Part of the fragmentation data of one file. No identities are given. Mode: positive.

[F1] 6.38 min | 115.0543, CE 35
{"mass_to_charge": [70.066, 71.030, 72.029, 74.097, 80.036, 115.055],
 "ab": [7, 100, 20, 41, 37, 100]}

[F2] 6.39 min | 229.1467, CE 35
{"mass_to_charge": [83.074, 84.081, 85.085, 90.978, 92.119, 229.146],
 "ab": [4, 100, 3, 8, 3, 91]}

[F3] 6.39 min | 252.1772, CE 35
{"mass_to_charge": [59.050, 84.961, 98.986, 101.060, 109.046, 136.056, 192.118, 193.105, 193.124, 234.169, 252.176],
 "ab": [63, 33, 27, 40, 47, 48, 96, 20, 25, 35, 100]}

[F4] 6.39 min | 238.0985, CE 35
{"mass_to_charge": [72.082, 165.010, 166.016, 167.007, 194.099],
 "ab": [47, 100, 10, 24, 10]}

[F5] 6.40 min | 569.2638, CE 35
{"mass_to_charge": [203.108, 219.140, 316.098, 334.112],
 "ab": [43, 27, 100, 53]}

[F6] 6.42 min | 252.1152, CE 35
{"mass_to_charge": [59.050, 84.961, 131.073, 144.082, 159.104, 160.109, 168.039, 195.051, 196.072, 208.060, 221.066, 222.076, 223.081, 224.087, 250.119, 252.116],
 "ab": [7, 7, 19, 4, 19, 6, 12, 6, 3, 4, 4, 9, 50, 7, 80, 100]}

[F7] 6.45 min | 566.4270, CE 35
{"mass_to_charge": [100.113, 182.157, 209.168, 210.152, 226.954, 566.430],
 "ab": [67, 47, 35, 57, 29, 100]}

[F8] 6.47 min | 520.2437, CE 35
{"mass_to_charge": [72.082, 184.078, 520.243],
 "ab": [100, 11, 23]}

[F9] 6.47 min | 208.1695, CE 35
{"mass_to_charge": [56.966, 84.960, 85.964, 102.971, 120.981, 125.986, 143.997, 145.000, 162.007, 167.013, 191.143],
 "ab": [1, 100, 1, 16, 3, 16, 27, 1, 3, 2, 2]}

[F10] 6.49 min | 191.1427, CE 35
{"mass_to_charge": [59.050, 68.984, 82.015, 86.994, 100.025, 101.027, 105.004, 110.010, 111.011, 118.035, 124.961, 128.019, 129.022, 134.073, 146.030, 147.033, 149.023, 149.098, 151.036, 152.039, 166.981, 191.146],
 "ab": [8, 3, 5, 6, 14, 1, 6, 13, 1, 5, 1, 100, 10, 2, 21, 2, 3, 1, 6, 1, 6, 2]}

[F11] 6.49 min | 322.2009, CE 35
{"mass_to_charge": [86.062, 140.145, 165.057, 322.202],
 "ab": [46, 100, 50, 67]}

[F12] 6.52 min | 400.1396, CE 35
{"mass_to_charge": [219.142, 299.074, 301.076, 316.103, 334.109, 336.109],
 "ab": [65, 34, 51, 74, 100, 31]}
